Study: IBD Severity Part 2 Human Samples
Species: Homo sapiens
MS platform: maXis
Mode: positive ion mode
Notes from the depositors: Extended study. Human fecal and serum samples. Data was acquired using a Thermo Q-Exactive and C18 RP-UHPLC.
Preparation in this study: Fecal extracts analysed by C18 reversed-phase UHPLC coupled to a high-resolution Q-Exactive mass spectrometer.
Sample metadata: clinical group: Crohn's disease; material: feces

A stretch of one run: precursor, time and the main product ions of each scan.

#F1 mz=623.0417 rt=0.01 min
540.0063:999 477.9917:398 558.0159:319 475.9945:208 393.9695:167 455.9873:157 541.0114:153 415.9737:152 413.9760:112 331.9548:95 289.9453:64 351.9606:60 457.9836:54

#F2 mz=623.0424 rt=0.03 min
540.0070:999 558.0168:343 477.9904:339 475.9948:186 393.9727:168 455.9883:167 541.0092:139 415.9738:133 413.9783:127 331.9556:92 351.9605:74 457.9828:49 478.9916:48

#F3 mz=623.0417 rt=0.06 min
623.0324:999 540.0060:791 477.9888:307 558.0182:256 393.9713:148 475.9945:143 455.9880:131 415.9737:99 541.0088:98 413.9776:95 331.9555:57 478.9905:45 351.9589:40

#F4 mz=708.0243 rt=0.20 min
89.1085:999 72.0821:691 602.0244:267 690.0029:209 688.0039:113 582.0139:90 705.9749:87 691.0063:72 669.9965:61 540.0090:56 73.0843:44 603.0250:41 90.1112:37 668.0002:35

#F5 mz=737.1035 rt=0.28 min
622.0283:999 116.0717:292 623.0328:132 118.0876:51 114.0667:46 624.0396:31 117.0730:18 540.0076:18

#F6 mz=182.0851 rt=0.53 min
91.0552:999 107.0503:308 95.0501:284 119.0497:213 77.0400:174 123.0451:124 136.0775:119 65.0397:86 92.0587:81 118.0665:48 117.0567:31 105.0453:30 56.9438:29 72.9383:26 78.0428:25

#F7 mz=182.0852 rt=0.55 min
91.0552:999 95.0503:297 107.0499:272 119.0506:235 77.0393:195 123.0454:136 136.0769:127 92.0588:78 117.0580:75 105.0452:62 65.0403:53 113.9646:38 97.9706:34 124.0490:33 103.0557:28 96.0522:26

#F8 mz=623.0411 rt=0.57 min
540.0067:999 477.9898:362 558.0175:328 475.9948:202 455.9879:179 393.9707:176 415.9729:148 541.0111:128 413.9781:114 351.9600:74 331.9547:72 457.9850:48

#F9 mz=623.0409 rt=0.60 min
540.0065:999 558.0168:396 477.9904:358 393.9726:203 475.9939:195 455.9887:163 541.0081:120 415.9742:117 413.9789:110 331.9564:96 351.9605:61 457.9834:57 289.9459:51 353.9551:51 559.0186:48 395.9651:48

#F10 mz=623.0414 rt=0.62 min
540.0068:999 477.9904:382 558.0182:331 475.9943:206 393.9721:203 455.9865:184 413.9782:130 541.0085:124 415.9746:104 331.9543:97 351.9618:69 289.9467:61 457.9825:57 559.0226:50

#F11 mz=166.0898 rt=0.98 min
103.0552:999 120.0817:308 77.0402:224 91.0547:173 105.0463:93 79.0557:92 104.0591:87 95.0502:75 93.0704:63 84.9603:62 118.0676:53 102.0461:49 121.0839:33 81.0355:26 119.0712:25

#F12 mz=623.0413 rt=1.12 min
623.0321:999 540.0068:866 477.9893:305 558.0188:283 455.9869:165 393.9722:158 475.9946:154 415.9739:128 541.0091:113 413.9765:86 331.9538:70 457.9832:50 351.9619:48 353.9570:44 291.9407:36

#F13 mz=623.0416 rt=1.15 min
540.0060:999 477.9908:369 558.0160:317 475.9942:200 455.9881:189 393.9713:164 415.9746:124 413.9786:114 541.0097:108 331.9558:77 351.9571:58 457.9798:56 478.9894:52 353.9567:49

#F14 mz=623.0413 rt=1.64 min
623.0322:999 540.0065:723 477.9910:266 558.0173:215 475.9939:153 455.9895:137 393.9717:130 413.9768:93 415.9752:84 541.0097:69 331.9551:52 457.9849:44 559.0211:44

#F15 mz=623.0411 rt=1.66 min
623.0319:999 540.0063:767 477.9893:338 558.0162:255 455.9884:171 393.9722:154 475.9937:152 413.9776:109 541.0085:92 415.9733:92 331.9548:80 351.9597:50 478.9919:46 289.9449:37 125.9922:34 457.9841:33 291.9402:32

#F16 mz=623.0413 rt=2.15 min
540.0066:999 477.9889:400 558.0161:332 393.9711:196 475.9943:194 455.9874:147 415.9721:136 413.9757:102 541.0096:95 331.9543:73 478.9882:62 351.9635:58 457.9861:53

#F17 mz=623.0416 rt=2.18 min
540.0073:999 477.9909:295 558.0180:282 393.9719:186 475.9958:182 455.9883:165 413.9768:120 541.0104:113 415.9717:105 351.9596:62 559.0208:57 331.9552:55 289.9475:53 478.9819:45 457.9864:43

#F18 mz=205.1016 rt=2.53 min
118.0660:999 143.0748:585 115.0548:448 117.0592:410 132.0827:324 91.0560:312 142.0660:300 146.0607:270 144.0818:262 130.0661:203 116.0606:166 119.0705:134 170.0644:101 103.0541:93 128.0627:49 141.0626:49 84.0815:44 132.0438:42

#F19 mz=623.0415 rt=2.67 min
623.0323:999 540.0065:920 477.9906:331 558.0175:300 475.9940:181 455.9890:153 393.9705:137 415.9719:112 413.9787:109 541.0082:78 331.9537:75 289.9443:53 478.9902:49 353.9560:44 457.9823:41 351.9622:39

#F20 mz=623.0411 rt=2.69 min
540.0061:999 558.0159:355 477.9902:352 475.9942:182 455.9883:171 393.9716:156 413.9766:125 541.0081:119 415.9730:101 331.9549:86 289.9442:59 351.9598:54

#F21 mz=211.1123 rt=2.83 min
122.0249:999 94.0304:223 80.0517:185 122.0978:141 72.0818:113 84.9612:100 120.0814:95 120.0106:78 108.0456:74 66.0350:62 94.0660:56 68.0505:51 130.0663:45 103.0549:42 132.0836:40 152.0323:40 70.0656:35 71.9526:34

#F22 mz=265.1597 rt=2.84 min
120.0816:999 103.0562:508 239.0228:284 221.0181:148 203.0023:113 148.9916:98 257.0311:81 104.0588:74 122.0612:66 77.0389:65 124.0759:60 160.1165:56 153.0218:52 85.0398:50

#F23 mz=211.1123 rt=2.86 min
122.0254:999 84.9611:293 103.0554:237 94.0297:150 80.0510:140 152.0346:139 123.0440:128 120.0813:112 123.0294:109 122.0972:98 131.0490:80 142.9601:64 120.0072:64 138.0180:64 96.0447:58 122.9530:58 118.0658:57 77.0178:50

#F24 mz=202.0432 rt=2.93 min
123.0453:999 197.0149:167 160.9930:156 179.0033:130 124.0473:80 184.9898:62 175.0103:53 151.0088:50 167.0027:46 176.9785:44 137.0572:42 185.0111:38 119.0572:37 185.9898:34 146.9640:33 180.0038:33 117.0187:27 97.0681:27

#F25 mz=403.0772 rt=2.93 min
239.0233:999 257.0354:919 221.0117:631 203.0034:461 204.0092:144 129.1031:135 258.0401:134 184.9926:125 86.0976:109 240.0288:104 275.0425:98 222.0231:96 130.0855:84 70.0669:74 215.0240:73 401.1663:71 241.0348:67 84.0822:65

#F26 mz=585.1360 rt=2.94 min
257.0354:999 239.0245:978 403.0699:751 221.0141:725 421.0790:253 275.0469:175 404.0757:175 258.0396:114 240.0267:90 558.0115:84 385.0558:75 213.1237:71 203.0046:66 322.0443:63 405.0779:63 312.0440:57 222.0165:57 116.0713:54

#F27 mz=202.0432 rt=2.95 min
123.0451:999 179.0017:237 160.9926:139 193.0175:84 197.0118:83 167.0013:72 105.0410:70 137.0601:63 184.9928:62 56.9683:46 77.0379:46 165.9944:46 91.0557:43 124.0477:40 176.9830:39 180.0044:36

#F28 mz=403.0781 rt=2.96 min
221.0127:999 239.0232:867 257.0352:591 203.0024:459 240.0274:119 128.9878:104 275.0441:99 241.0222:92 314.1257:92 70.0672:87 197.0128:87 195.0352:86 184.9928:71 160.9876:70 157.0993:65 117.9604:61 110.9763:56 177.0250:56

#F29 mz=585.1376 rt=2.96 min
257.0333:999 403.0710:704 239.0235:460 221.0119:450 421.0826:311 275.0440:272 240.0273:117 404.0743:105 558.0167:91 475.9924:81 447.0246:80 385.0551:79 422.0939:79 222.0179:76 487.1135:70 370.1091:69 258.0389:64 340.0643:58

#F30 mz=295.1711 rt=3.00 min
136.0775:999 91.0552:678 119.0511:413 137.0773:90 120.0809:79 107.0522:78 86.0983:66 84.0822:54 109.0648:53 118.0663:48 72.0831:45 110.0686:43 84.9615:42 121.0745:39 96.0450:36 151.0189:32 227.1141:32 65.0382:31

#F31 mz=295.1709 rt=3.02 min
136.0764:999 119.0502:588 91.0558:586 137.0816:103 84.0814:95 84.9615:63 107.0523:52 162.0413:48 92.0568:46 96.0458:45 103.0573:42 163.0468:41 284.1014:41 210.1237:40 118.0650:40 165.0754:37 177.0682:37 86.0976:37

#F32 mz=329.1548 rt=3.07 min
120.0827:999 103.0563:300 86.0977:214 70.0654:163 136.0775:110 72.0818:108 168.0844:102 94.0683:95 121.0856:95 84.0828:81 84.0483:79 163.0762:77 110.0728:76 119.0468:70 137.0832:66 177.0615:63 198.9240:61 165.0604:56

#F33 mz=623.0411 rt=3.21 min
623.0323:999 540.0073:766 477.9897:300 558.0166:222 475.9953:149 393.9690:137 455.9879:132 541.0070:90 415.9724:90 413.9788:77 351.9626:59 331.9527:51 353.9544:43 559.0159:37 457.9845:35

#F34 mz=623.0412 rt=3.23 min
623.0320:999 540.0068:717 477.9913:286 558.0184:225 475.9952:141 455.9880:119 393.9696:112 541.0093:88 415.9745:76 413.9790:67 331.9564:46 351.9617:44 559.0162:35 478.9841:34

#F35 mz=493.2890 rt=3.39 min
265.0882:999 493.2824:912 155.1184:521 279.1333:337 266.0902:323 120.0584:297 251.0703:199 86.0977:198 229.2030:191 214.1924:174 112.1131:173 464.2541:173 70.0660:145 476.2576:140 119.0504:131 450.2308:124 252.0728:118 137.0217:105

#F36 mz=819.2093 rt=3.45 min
193.0513:999 355.1033:533 303.0524:341 337.0963:229 194.0554:88 211.0601:83 674.1915:54 713.3802:48 343.1684:44 483.7802:44 582.9011:44 199.0781:39 356.1045:39

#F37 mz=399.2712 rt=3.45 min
399.2663:999 381.2558:123 205.1354:88 214.1450:86 382.2577:73 110.0732:71 72.0791:70 213.1396:70 225.0449:62 260.0916:59 340.0485:56 148.0527:56 191.1176:56 253.0700:54 203.1436:52 119.0499:51 86.0989:49 87.1037:49

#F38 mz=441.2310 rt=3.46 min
120.0829:999 264.1241:521 357.1825:484 198.0884:226 228.1019:202 202.0862:182 230.1177:182 246.1113:181 91.0556:168 212.1270:154 164.1055:146 162.0905:126 96.0467:119 387.1889:113 210.0904:98 132.0793:97 171.0843:97 121.0842:92

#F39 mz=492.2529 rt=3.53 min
159.1141:999 188.0708:778 205.0984:651 306.1467:502 187.1090:293 245.0951:202 146.0616:158 189.0745:143 307.1567:118 129.0673:116 130.0654:116 70.0657:107 241.0376:104 288.1351:102 265.0948:99 86.0990:96 136.0763:87 243.1240:85

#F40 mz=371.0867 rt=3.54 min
223.0290:999 205.0181:729 241.0405:561 187.0071:332 224.0311:92 84.0817:83 242.0447:59 188.0117:57 206.0221:50 165.9942:38 120.0835:38 238.1437:33 136.0761:32 259.0504:29 58.9643:29 241.0944:28 256.1031:27 86.0971:26

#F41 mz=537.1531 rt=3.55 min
241.0397:999 223.0291:798 205.0192:583 371.0832:245 389.0889:137 224.0314:112 259.0476:68 242.0446:65 372.0818:64 390.0888:39 230.1350:36 206.0203:35 187.0098:32 110.0726:29 72.0808:26 380.0813:25 229.1055:25 287.0550:25

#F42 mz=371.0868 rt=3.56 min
223.0294:999 205.0174:767 241.0397:568 187.0079:450 84.0819:97 224.0309:83 214.1090:51 213.0407:48 259.0511:45 86.0966:45 179.0355:39 242.0436:36 271.9266:34 188.0135:33 206.0158:32 207.0151:30 132.9958:29 297.9917:26

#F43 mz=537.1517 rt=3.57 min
241.0393:999 223.0291:789 205.0190:636 371.0808:352 389.0917:139 372.0874:135 259.0534:132 187.0070:122 242.0450:108 224.0316:82 206.0255:61 127.0394:54 390.1031:48 86.0975:43 406.1593:43 126.0947:38 231.0621:36 129.1041:34

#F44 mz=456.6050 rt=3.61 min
207.0656:999 303.0514:484 175.0415:331 395.0329:331 377.0182:223 208.0694:172 359.0093:131 396.0296:115 237.0300:106 340.9972:84 360.0070:80 419.0325:79 120.0821:77 229.1564:76 369.1124:75 147.0437:70 443.0840:69 304.0522:68

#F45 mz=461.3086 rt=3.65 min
84.0819:999 332.2268:526 415.2976:503 110.0733:206 120.0821:185 397.2905:153 129.1050:150 86.0971:148 416.2982:145 82.0685:106 173.1269:99 201.1292:99 247.0850:82 175.1183:78 235.1419:78 136.0774:77 159.0880:77 214.0802:77

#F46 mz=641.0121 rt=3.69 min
602.0179:999 493.7195:309 275.1198:247 323.1640:243 271.0533:240 639.2704:236 609.0816:229 638.2643:229 280.1540:222 461.1934:222 578.3082:218 582.0242:214 580.6053:211

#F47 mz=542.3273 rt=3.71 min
229.1551:999 173.0938:285 201.0867:190 230.1588:108 183.0813:93 120.0830:73 86.0969:71 540.2284:59 185.1277:52 430.3719:52 531.4535:51 171.1134:46 192.0700:46 313.1668:45 368.1138:45 159.0939:42 237.1179:42 466.2584:42

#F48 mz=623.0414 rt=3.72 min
540.0065:999 558.0184:358 477.9906:314 475.9936:185 455.9886:164 393.9716:135 413.9773:131 541.0096:129 415.9744:117 351.9621:81 331.9563:69 457.9857:62 395.9654:49 289.9437:48

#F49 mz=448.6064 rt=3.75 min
207.0668:999 287.0566:445 379.0363:310 175.0395:276 361.0225:257 343.0128:174 208.0695:172 325.0013:112 288.0623:87 362.0321:85 439.0438:75 427.0328:54 403.0376:49 86.0976:45 217.1559:44 326.0027:42 317.0508:41 443.0945:41

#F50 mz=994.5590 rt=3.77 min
768.3776:999 769.3833:320 770.3837:100 771.3888:59 671.3384:40 637.2780:30 638.2878:25 199.1878:22 421.2968:21 991.3787:21 622.0388:20 369.1275:19 574.2745:19 750.3785:19 991.2158:19 730.8764:18 907.6726:17 435.1697:17

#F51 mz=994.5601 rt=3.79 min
768.3738:999 994.5479:375 769.3807:319 770.3853:102 671.3160:63 734.3959:30 517.2500:25 303.1144:23

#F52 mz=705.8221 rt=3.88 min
644.0081:999 182.0809:234 234.1261:195 645.0193:113 86.0968:106 295.1662:105 165.0557:90 183.0874:84 262.1154:71 230.1581:66 566.2380:61 576.8645:61 646.0238:49 657.1572:47 331.1340:45 622.0356:44 229.1218:43 685.2817:42

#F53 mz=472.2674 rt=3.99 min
229.1566:999 120.0818:536 86.0983:220 70.0666:211 72.0828:147 187.1495:110 217.1362:89 183.1515:82 121.0863:77 84.0833:74 82.0723:71 124.0779:68 214.1373:68 219.1467:60 197.1306:60 338.1322:58 198.0895:55 75.9655:54

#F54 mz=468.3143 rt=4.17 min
156.0786:999 344.1730:783 110.0721:782 345.1821:218 285.1607:197 468.3085:187 343.1657:88 269.1299:68 283.1453:65 84.0819:56 393.0211:55 157.0819:55 111.0759:53 143.1087:53 163.0438:52 178.0876:51 218.9520:51 346.1787:45

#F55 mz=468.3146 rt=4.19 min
110.0725:999 156.0777:775 344.1755:424 422.3000:146 345.1776:107 343.1630:99 285.1567:84 402.2828:64 180.1001:62 389.1315:58 466.1947:55 157.0813:52 139.0771:51 97.1018:50 447.1521:50 163.1149:49 216.1171:49 111.0741:49

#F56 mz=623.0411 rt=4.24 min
623.0331:999 540.0070:789 477.9896:290 558.0178:269 475.9933:162 393.9704:153 455.9876:117 415.9740:89 413.9785:81 541.0103:76 331.9560:58 351.9619:46 457.9838:37 290.9289:37

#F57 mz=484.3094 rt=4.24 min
484.3026:999 156.0784:845 110.0724:298 438.2951:270 193.1232:103 112.0875:88 440.3195:67 467.2954:67 439.3035:64 466.2849:63 86.1006:62 83.0614:58 184.0740:56 211.1349:56 139.1139:54 468.2972:54 111.0750:52 343.1104:52

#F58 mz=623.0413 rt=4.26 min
540.0065:999 477.9907:375 558.0188:338 475.9954:207 393.9723:183 455.9883:181 541.0077:145 415.9747:120 331.9549:91 413.9776:89 351.9611:73 457.9859:63 289.9446:54 559.0192:47

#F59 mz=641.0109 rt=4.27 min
602.0211:999 597.2634:950 641.0021:719 573.6917:384 622.0237:362 281.2339:313

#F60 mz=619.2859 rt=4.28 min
540.0059:999 558.0177:375 477.9914:368 393.9699:231 475.9945:191 455.9903:176 452.2184:176 413.9792:155 311.1415:141 339.1361:139 415.9741:111 541.0097:80 338.1299:72 331.9540:70 337.1167:67 478.2002:65 351.9611:65 164.0721:62

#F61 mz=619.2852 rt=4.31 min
540.0056:999 477.9902:345 558.0168:316 475.9943:196 452.2177:176 393.9712:170 311.1399:162 455.9891:144 339.1350:131 541.0079:106 415.9733:99 331.9543:95 337.1198:92 413.9776:80 351.9606:68 313.1540:68 338.1253:67 312.1471:65

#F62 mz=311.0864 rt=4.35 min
156.0780:999 108.0453:701 92.0507:486 156.0127:254 173.0601:147 141.0536:125 154.0627:109 157.0797:92 245.1047:80 110.0604:76 109.0475:72 218.0217:65 127.0515:59 155.0687:59 230.0808:55 65.0395:52 93.0537:38 125.0609:35

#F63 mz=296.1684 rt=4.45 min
124.0777:999 285.1580:466 110.0608:321 164.0709:204 125.0854:201 225.1400:141 212.1397:129 126.0904:118 96.0811:108 196.9185:102 95.0507:101 221.0686:98 136.0765:94 271.1091:86 179.0981:77 185.0467:77 180.1040:76 189.0478:76

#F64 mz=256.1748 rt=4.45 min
167.0861:999 165.0708:923 152.0631:588 166.0757:337 168.0890:225 221.0664:59 203.0618:52 141.0706:46 115.0535:43 153.0694:39

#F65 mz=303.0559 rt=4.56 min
180.1038:999 257.0421:772 229.0589:652 244.0541:482 186.9887:439

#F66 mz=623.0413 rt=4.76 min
540.0074:999 558.0186:354 477.9895:331 455.9875:189 475.9933:185 415.9734:139 413.9786:137 393.9708:133 541.0092:124 331.9555:104 351.9615:64 457.9805:58 559.0178:47 395.9700:45 478.9909:43 289.9467:43

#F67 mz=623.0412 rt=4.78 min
623.0323:999 540.0056:785 477.9902:271 558.0156:262 475.9939:171 393.9713:132 455.9892:129 541.0080:109 415.9721:107 413.9790:84 331.9547:79 351.9603:53 559.0181:39 457.9898:37 353.9560:35 289.9447:33

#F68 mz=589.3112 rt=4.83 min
464.2187:999 465.2247:784 466.2332:577 421.2387:305 348.2083:218 406.2123:183 467.2393:163 392.1987:152 346.1962:141 447.2105:119 343.1659:107 349.2073:93 422.2379:77 405.2025:77 462.1996:77 407.2151:72 587.2870:47 468.2390:47

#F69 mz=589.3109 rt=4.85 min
464.2190:999 465.2251:683 466.2301:271 421.2367:220 348.2078:194 406.2127:149 392.1990:141 346.1926:136 405.2040:81 447.2162:80 467.2365:80 299.1411:70 407.2199:52 422.2455:51 393.2010:47 343.1684:41 347.1996:38 349.2091:33

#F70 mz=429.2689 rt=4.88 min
427.2592:999 146.0272:705 363.0406:670 271.0667:560 345.0260:387

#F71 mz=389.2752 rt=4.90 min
353.2482:999 159.1181:597 335.2370:595 227.1445:586 145.1021:563 371.2605:509 133.1022:458 93.0707:429 157.1017:420 199.1487:420 119.0867:372 147.1179:350 131.0867:347 197.1342:338 107.0866:337 211.1512:321 354.2503:320 185.1358:314

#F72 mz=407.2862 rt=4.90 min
353.2475:999 213.1654:659 227.1438:516 199.1511:506 107.0868:479 335.2367:478 307.2425:450 145.1027:446 371.2578:445 185.1344:440 159.1163:421 325.2550:409 157.1027:390 147.1182:314 197.1310:299 245.1563:280 131.0854:266 183.1183:257

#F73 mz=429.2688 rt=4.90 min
429.2626:999 427.2275:207 353.2517:98 185.1346:64 200.0803:62 253.1932:59 135.1197:54 427.2912:50

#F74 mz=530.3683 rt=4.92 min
481.2487:999 463.2363:391 445.2251:343 156.0787:180 482.2480:168 464.2365:125 446.2330:88 512.3453:82 499.2578:78 427.2139:76 465.2424:56 107.0873:53 178.0635:49 351.1833:49 204.0695:47 435.2110:47 406.0935:46 171.1157:46
